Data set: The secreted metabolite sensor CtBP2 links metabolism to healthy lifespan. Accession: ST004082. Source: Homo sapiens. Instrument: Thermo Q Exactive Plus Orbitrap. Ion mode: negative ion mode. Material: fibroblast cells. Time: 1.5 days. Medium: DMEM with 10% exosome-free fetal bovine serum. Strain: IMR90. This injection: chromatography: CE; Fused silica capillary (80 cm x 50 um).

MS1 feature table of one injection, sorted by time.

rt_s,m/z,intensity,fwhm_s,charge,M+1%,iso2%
460,254.913,6.0e3,6,-,-,-
460,221.024,4.7e3,26,-,-,-
460,608.836,4.6e3,5,-,-,-
461,390.900,5.6e4,7,-,-,-
461,236.902,1.2e4,6,-,-,-
461,158.925,8.4e3,12,-,-,-
461,414.845,5.8e3,6,-,-,-
461,510.859,5.3e3,6,-,-,-
461,314.905,4.8e3,10,-,-,-
461,194.946,2.1e5,15,-,-,-
461,292.923,1.1e5,10,-,-,-
461,94.981,4.3e4,3,-,-,-
461,174.947,3.8e4,9,-,-,-
461,176.936,3.2e4,6,-,-,-
461,610.799,2.7e4,6,-,-,-
461,488.877,2.6e4,7,-,-,-
461,512.822,2.4e4,6,1,8,-
461,76.970,1.7e4,5,-,-,-
461,586.854,1.5e4,5,-,-,-
461,352.890,5.5e3,5,-,-,-
461,409.145,4.7e3,8,-,-,-
462,193.100,3.8e4,5,1,11,-
462,108.996,3.5e4,2,-,-,-
462,216.928,7.5e3,5,-,-,-
462,162.041,5.1e3,5,-,-,-
462,423.161,4.5e3,7,-,-,-
462,432.856,9.4e3,5,-,-,-
463,189.051,6.8e3,6,-,-,-
463,634.045,4.6e3,5,-,-,-
464,536.068,2.6e4,5,1,15,4
465,176.936,2.7e4,3,-,-,-
465,267.530,7.0e3,5,-,-,-
465,176.038,6.1e3,5,-,-,-
465,956.956,9.2e3,4,1,22,-
465,171.041,6.1e3,6,-,-,-
466,761.001,5.9e4,5,1,19,-
466,858.979,1.5e4,5,1,24,13
466,323.028,4.4e3,5,-,-,-
466,76.970,1.3e4,5,-,-,-
466,782.983,4.7e3,6,-,-,-
467,663.024,1.9e5,6,1,17,6
467,146.046,1.4e5,2,-,-,-
467,522.041,6.7e4,6,1,13,3
467,282.522,5.4e4,7,2,25,-
467,174.947,3.1e4,4,-,-,-
467,587.029,7.7e3,7,1,24,-
467,73.671,7.5e3,5,-,-,-
467,453.020,3.8e4,7,1,13,3
467,196.028,5.5e3,5,-,-,-
468,685.006,1.0e4,6,1,20,-
468,98.974,6.5e3,20,-,-,-
468,796.530,4.6e3,2,-,-,-
469,128.035,5.4e4,2,-,-,-
469,165.040,1.3e4,6,-,-,-
469,565.066,6.4e3,6,-,-,-
469,698.553,5.5e3,3,-,-,-
469,810.078,4.9e3,3,-,-,-
469,734.082,5.6e3,5,-,-,-
470,102.056,9.5e4,3,-,-,-
470,266.004,1.3e4,12,-,-,-
470,168.028,6.5e3,6,-,-,-
471,146.042,5.1e4,7,-,-,-
471,709.632,6.7e3,6,2,52,-
471,783.661,4.4e3,4,-,-,-
472,341.999,3.4e4,9,1,8,-
472,783.159,1.1e4,9,1,30,-
472,683.019,8.7e3,7,-,-,-
473,734.671,9.6e3,5,-,-,-
473,413.057,6.9e3,10,-,-,-
473,636.105,5.4e3,8,-,-,-
473,555.993,4.5e3,4,-,-,-
473,78.959,2.9e5,5,-,-,-
473,129.038,1.6e4,4,-,-,-
473,661.145,8.2e3,2,-,-,-
473,954.752,7.8e3,8,-,-,-
474,162.041,1.3e4,8,-,-,-
474,930.212,6.2e3,8,-,-,-
474,102.056,3.1e5,5,-,-,-
475,734.169,1.6e4,8,-,-,-
475,906.263,1.4e4,6,-,-,-
475,181.072,1.1e4,37,-,-,-
475,328.124,8.7e3,3,-,-,-
475,808.198,8.5e3,5,2,95,-
476,78.959,2.7e5,3,-,-,-
476,636.695,9.4e3,4,-,-,-
476,773.198,8.5e3,6,-,-,-
476,331.055,7.5e3,5,-,-,-
476,685.182,6.3e4,6,1,18,-
476,682.014,6.2e4,10,-,-,-
476,147.043,5.3e4,7,-,-,-
476,315.081,4.6e4,9,1,13,-
476,758.709,3.9e4,5,2,52,-
476,767.067,2.2e4,5,1,37,-
476,391.075,2.2e4,8,1,12,-
476,611.655,1.3e4,5,2,60,-
476,146.330,8.0e3,6,-,-,-
476,294.096,7.2e3,5,-,-,-
476,145.763,6.3e3,6,-,-,-
476,194.988,5.9e3,103,-,-,-
476,245.019,5.8e3,4,-,-,-
476,1044.665,5.7e3,3,-,-,-
476,809.289,4.6e3,3,-,-,-
477,783.247,6.5e4,5,2,55,-
477,856.774,4.6e4,4,-,-,-
477,807.785,3.8e4,3,1,20,-
477,832.235,3.3e4,5,2,71,-
477,930.300,3.3e4,4,1,38,-
477,881.311,3.3e4,4,2,55,-
477,905.762,2.4e4,5,1,44,-
477,807.697,2.1e4,5,-,-,-
477,954.839,1.6e4,3,1,35,-
477,685.683,1.5e4,4,2,77,-
477,1028.365,1.3e4,4,1,32,-
477,881.224,1.3e4,8,2,72,-
477,661.233,1.3e4,3,2,50,-
477,1028.778,7.3e3,4,-,-,-
477,858.278,7.3e3,4,-,-,-
477,587.204,5.8e3,4,-,-,-
477,955.253,5.2e3,8,2,69,-
477,907.266,5.1e3,4,-,-,-
477,794.237,4.7e3,4,-,-,-
477,85.029,4.6e3,7,-,-,-
478,709.720,4.7e4,5,2,63,-
478,636.193,2.2e4,5,-,-,-
478,930.801,1.8e4,5,2,68,-
478,979.289,1.8e4,5,2,64,-
478,386.095,1.1e4,6,-,-,-
478,129.019,7.2e3,6,-,-,-
478,696.030,6.3e3,6,-,-,-
478,1003.827,1.9e4,2,-,-,-
478,74.025,1.3e4,4,-,-,-
479,339.086,2.7e5,2,1,13,-
479,193.037,1.6e5,2,1,11,-
479,194.029,1.1e5,2,-,-,-
479,231.098,2.8e4,3,-,-,-
479,497.101,2.5e4,2,-,-,-
479,813.054,2.5e4,2,-,-,-
479,116.035,1.1e4,4,-,-,-
479,306.076,6.8e3,7,-,-,-
479,98.025,4.8e3,5,-,-,-
479,290.010,2.7e5,2,1,7,-
479,108.996,2.5e4,2,-,-,-
479,259.130,2.5e4,3,-,-,-
479,149.061,1.7e4,2,-,-,-
479,148.044,1.2e4,3,-,-,-
479,207.012,6.4e3,18,-,-,-
480,535.037,8.3e4,2,1,19,-
480,174.947,3.3e4,2,-,-,-
480,94.980,3.3e4,2,-,-,-
480,267.015,1.8e4,3,-,-,-
480,387.987,1.5e4,2,-,-,-
480,633.013,1.5e4,2,-,-,-
480,452.134,5.0e3,2,-,-,-
480,162.023,1.2e4,3,-,-,-
480,96.960,6.5e3,2,-,-,-
480,730.990,4.8e3,2,-,-,-
481,130.051,1.0e5,3,1,6,-
481,167.021,2.8e4,3,1,6,-
481,88.040,1.5e4,3,-,-,-
481,245.114,1.2e4,4,-,-,-
481,228.028,1.1e4,3,-,-,-
481,80.963,4.7e3,21,-,-,-
481,154.947,4.6e3,17,-,-,-
482,98.974,6.6e3,4,-,-,-
482,684.830,4.5e3,15,-,-,-
483,174.947,3.6e4,3,-,-,-
483,76.970,1.6e4,8,-,-,-
483,108.996,3.6e4,5,-,-,-
484,94.981,4.3e4,5,-,-,-
484,447.031,2.5e4,4,1,11,-
484,467.091,1.3e4,3,1,19,-
484,545.007,1.2e4,4,1,15,-
484,269.984,8.1e3,3,-,-,-
484,642.984,6.7e3,3,-,-,-
484,128.017,5.1e3,3,-,-,-
484,349.054,7.5e4,4,1,13,3
484,115.076,1.8e4,3,-,-,-
484,451.026,1.1e4,3,1,18,-
484,414.845,6.8e3,16,-,-,-
484,457.602,4.5e3,4,2,47,-
485,353.048,7.4e4,3,1,18,5
485,236.903,1.3e4,17,-,-,-
485,510.859,6.0e3,17,-,-,-
485,423.161,4.6e3,16,1,26,-
485,178.973,4.5e3,16,-,-,-
486,488.877,3.0e4,16,-,-,-
486,75.562,1.8e4,17,-,-,-
486,412.882,7.6e3,17,-,-,-
486,283.105,6.2e3,3,-,-,-
487,94.981,4.1e4,3,-,-,-
487,169.992,3.3e4,3,1,7,-
487,126.002,1.6e4,6,1,5,-
487,245.114,1.3e4,3,1,11,-
487,133.051,8.2e3,3,-,-,-
487,203.067,8.1e3,4,-,-,-
487,267.969,5.2e3,3,-,-,-
487,390.900,6.9e4,17,-,-,-
487,108.996,3.5e4,7,-,-,-
487,194.937,4.5e3,13,-,-,-
488,456.075,1.0e4,4,2,28,-
